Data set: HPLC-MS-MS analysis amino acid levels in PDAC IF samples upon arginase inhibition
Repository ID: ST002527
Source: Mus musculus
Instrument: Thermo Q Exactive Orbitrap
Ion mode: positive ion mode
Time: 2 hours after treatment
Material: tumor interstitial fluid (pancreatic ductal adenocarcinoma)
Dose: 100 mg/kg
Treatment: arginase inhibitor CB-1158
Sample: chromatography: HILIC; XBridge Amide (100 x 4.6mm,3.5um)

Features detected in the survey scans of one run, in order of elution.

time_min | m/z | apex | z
3.47 | 376.3159 | 3.3e5 | -
3.47 | 263.1275 | 2.9e5 | -
3.47 | 132.0806 | 2.6e5 | -
3.47 | 113.2902 | 2.5e5 | -
3.47 | 117.0697 | 2.4e5 | -
3.47 | 384.7720 | 2.2e5 | -
3.47 | 253.2523 | 2.0e5 | -
3.47 | 476.2716 | 1.8e5 | -
3.47 | 396.3312 | 1.8e5 | -
3.47 | 353.2677 | 1.5e5 | -
3.47 | 462.3526 | 1.4e5 | -
3.47 | 173.0959 | 1.3e5 | -
3.47 | 133.1010 | 1.3e5 | -
3.47 | 108.3087 | 1.2e5 | -
3.47 | 328.2557 | 1.0e5 | -
3.47 | 145.1010 | 7.6e4 | -
3.47 | 258.2060 | 7.6e4 | -
3.49 | 415.2802 | 1.8e5 | -
3.49 | 265.2525 | 1.7e5 | -
3.49 | 446.2164 | 1.7e5 | -
3.49 | 134.0963 | 1.6e5 | -
3.49 | 352.3050 | 1.5e5 | -
3.49 | 429.2265 | 1.5e5 | -
3.49 | 105.8979 | 1.2e5 | -
3.49 | 91.0541 | 1.0e5 | -
3.51 | 372.3468 | 6.3e5 | 1
3.51 | 344.3154 | 6.2e5 | 1
3.51 | 279.1222 | 2.8e5 | -
3.51 | 172.1693 | 2.8e5 | -
3.51 | 431.9090 | 1.8e5 | -
3.51 | 107.0854 | 1.6e5 | -
3.51 | 416.2382 | 1.5e5 | -
3.51 | 308.2789 | 1.4e5 | -
3.51 | 460.2685 | 1.1e5 | -
3.51 | 69.0320 | 1.0e5 | -
3.54 | 267.1224 | 6.8e5 | 1
3.54 | 327.2524 | 5.0e5 | -
3.54 | 397.2918 | 4.1e5 | -
3.54 | 434.3830 | 3.9e5 | 1
3.54 | 436.3993 | 3.8e5 | -
3.54 | 121.0646 | 3.6e5 | -
3.54 | 268.2268 | 3.2e5 | -
3.54 | 308.2216 | 2.7e5 | -
3.54 | 367.2448 | 2.6e5 | -
3.54 | 413.2666 | 2.6e5 | -
3.54 | 105.0697 | 2.2e5 | -
3.54 | 405.3202 | 2.0e5 | -
3.54 | 298.0834 | 2.0e5 | -
3.54 | 345.2634 | 1.9e5 | -
3.54 | 149.0959 | 1.8e5 | -
3.54 | 320.0653 | 1.6e5 | -
3.54 | 432.1305 | 1.5e5 | -
3.54 | 388.3050 | 1.2e5 | -
3.54 | 287.1612 | 9.9e4 | -
3.54 | 348.2738 | 9.2e4 | -
3.54 | 118.3145 | 8.8e4 | -
3.56 | 266.2323 | 6.6e5 | -
3.56 | 242.2112 | 6.3e5 | 1
3.56 | 343.1874 | 6.2e5 | -
3.56 | 315.1099 | 6.0e5 | 1
3.56 | 254.2112 | 5.0e5 | -
3.56 | 257.0569 | 5.0e5 | -
3.56 | 356.3514 | 4.3e5 | 1
3.56 | 158.1537 | 4.0e5 | -
3.56 | 383.2184 | 3.8e5 | 1
3.56 | 295.0126 | 3.7e5 | -
3.56 | 225.1958 | 3.6e5 | -
3.56 | 443.2763 | 3.2e5 | 1
3.56 | 427.3021 | 2.8e5 | 1
3.56 | 331.1297 | 1.8e5 | -
3.56 | 369.1687 | 1.7e5 | -
3.56 | 279.0390 | 1.7e5 | -
3.56 | 484.3650 | 1.6e5 | -
3.56 | 159.0801 | 1.5e5 | -
3.56 | 485.1930 | 1.2e5 | -
3.56 | 484.3832 | 1.1e5 | -
3.56 | 406.3153 | 9.8e4 | -
3.56 | 346.2579 | 9.3e4 | -
3.56 | 334.2584 | 7.7e4 | -
3.56 | 414.2846 | 6.3e4 | -
3.58 | 133.0644 | 5.3e5 | -
3.58 | 413.3228 | 3.9e5 | -
3.58 | 229.1797 | 3.3e5 | -
3.58 | 227.2115 | 2.8e5 | -
3.58 | 387.3101 | 2.8e5 | -
3.58 | 371.2788 | 2.6e5 | -
3.58 | 372.2927 | 2.3e5 | -
3.58 | 391.3406 | 2.1e5 | -
3.58 | 240.1956 | 2.1e5 | -
3.58 | 438.2973 | 1.9e5 | -
3.58 | 441.3290 | 1.8e5 | -
3.58 | 163.0751 | 1.5e5 | -
3.58 | 465.1877 | 1.3e5 | -
3.58 | 150.1276 | 1.3e5 | -
3.58 | 147.0650 | 1.2e5 | -
3.58 | 429.1899 | 1.2e5 | -
3.58 | 461.2872 | 9.5e4 | -
3.58 | 308.2064 | 7.8e4 | -
3.58 | 165.1637 | 7.7e4 | -
3.60 | 175.1479 | 3.9e5 | -
3.60 | 239.1275 | 2.5e5 | -
3.60 | 229.1937 | 1.8e5 | -
3.60 | 401.2402 | 9.9e4 | -
3.60 | 477.3566 | 7.9e4 | -
3.63 | 193.1585 | 6.7e5 | 1
3.63 | 269.1283 | 2.9e5 | -
3.63 | 463.3416 | 1.9e5 | 2
3.63 | 183.0779 | 1.8e5 | -
3.63 | 179.1428 | 1.7e5 | -
3.63 | 112.8956 | 1.6e5 | -
3.63 | 155.1177 | 1.3e5 | -
3.63 | 123.0803 | 9.3e4 | -
3.63 | 485.8562 | 9.0e4 | -
3.63 | 451.3000 | 9.0e4 | -
3.63 | 235.1900 | 8.3e4 | -
3.63 | 95.0854 | 6.8e4 | -
3.63 | 179.0637 | 6.8e4 | -
3.63 | 125.0959 | 6.8e4 | -
3.65 | 469.1614 | 7.1e5 | 1
3.65 | 252.1357 | 6.7e5 | -
3.65 | 418.1855 | 6.1e5 | 1
3.65 | 134.0599 | 5.5e5 | -
3.65 | 236.1618 | 5.3e5 | -
3.65 | 272.2330 | 4.1e5 | -
3.65 | 403.1746 | 4.0e5 | 1
3.65 | 136.1120 | 2.4e5 | -
3.65 | 197.1534 | 2.4e5 | -
3.65 | 344.2614 | 2.2e5 | -
3.65 | 215.1640 | 1.8e5 | -
3.65 | 401.1588 | 1.7e5 | -
3.65 | 376.1744 | 1.7e5 | -
3.65 | 319.2262 | 1.7e5 | -
3.65 | 439.1141 | 1.7e5 | -
3.65 | 489.2585 | 1.4e5 | -
3.65 | 382.2581 | 1.3e5 | -
3.65 | 96.9217 | 1.3e5 | -
3.65 | 222.1699 | 1.2e5 | -
3.65 | 329.1490 | 1.2e5 | -
3.65 | 161.1323 | 1.2e5 | -
3.65 | 369.2742 | 1.2e5 | -
3.65 | 109.1011 | 1.0e5 | -
3.65 | 449.3259 | 9.7e4 | -
3.65 | 407.2290 | 9.7e4 | -
3.65 | 447.2000 | 9.5e4 | -
3.65 | 244.2267 | 9.5e4 | -
3.65 | 261.1095 | 9.3e4 | -
3.65 | 427.3268 | 8.9e4 | -
3.65 | 156.1382 | 8.8e4 | -
3.65 | 205.1435 | 8.7e4 | -
3.65 | 370.2775 | 8.4e4 | -
3.65 | 119.0490 | 7.9e4 | -
3.65 | 244.1541 | 6.8e4 | -
3.65 | 471.8404 | 5.8e4 | -
3.67 | 166.0861 | 5.4e5 | 1
3.67 | 316.2113 | 4.2e5 | -
3.67 | 67.0417 | 2.9e5 | -
3.67 | 441.1305 | 2.8e5 | -
3.67 | 254.2476 | 2.3e5 | -
3.67 | 235.1538 | 2.1e5 | -
3.67 | 283.1174 | 2.0e5 | -
3.67 | 229.0679 | 9.6e4 | -
3.67 | 310.2221 | 7.8e4 | -
3.67 | 127.1117 | 7.5e4 | -
3.67 | 172.1119 | 6.2e4 | -
3.67 | 304.2116 | 6.2e4 | -
3.67 | 233.0783 | 5.7e4 | -
3.67 | 292.2115 | 5.1e4 | -
3.67 | 143.1066 | 4.9e4 | -
3.67 | 207.1240 | 4.8e4 | -
3.67 | 184.1807 | 4.5e4 | -
3.70 | 485.3566 | 3.8e5 | -
3.70 | 200.1644 | 3.5e5 | 1
3.70 | 240.2319 | 2.7e5 | -
3.70 | 390.0707 | 2.2e5 | -
3.70 | 158.0963 | 1.7e5 | -
3.70 | 303.2315 | 1.5e5 | -
3.70 | 149.0596 | 1.4e5 | -
3.70 | 456.3159 | 1.3e5 | -
3.70 | 211.0963 | 1.1e5 | -
3.70 | 243.1828 | 1.1e5 | -
3.70 | 115.0753 | 1.0e5 | -
3.70 | 454.2784 | 8.2e4 | -
3.70 | 238.1201 | 7.5e4 | -
3.70 | 242.1751 | 6.5e4 | -
3.70 | 412.2898 | 6.3e4 | -
3.70 | 368.2633 | 5.8e4 | -
3.70 | 290.1960 | 5.2e4 | -
3.72 | 245.1148 | 9.2e5 | 1
3.72 | 131.1066 | 7.5e5 | -
3.72 | 229.1408 | 3.1e5 | -
3.72 | 268.2116 | 1.0e5 | -
3.72 | 442.3004 | 7.5e4 | -
3.72 | 175.1327 | 5.2e4 | -
3.75 | 73.0648 | 5.1e5 | -
3.75 | 189.1483 | 1.1e5 | -
3.77 | 180.1593 | 7.7e4 | -
3.77 | 494.3417 | 4.7e4 | 2
3.80 | 163.1327 | 3.6e5 | 1
3.80 | 216.1955 | 3.2e5 | 1
3.80 | 264.1804 | 1.2e5 | -
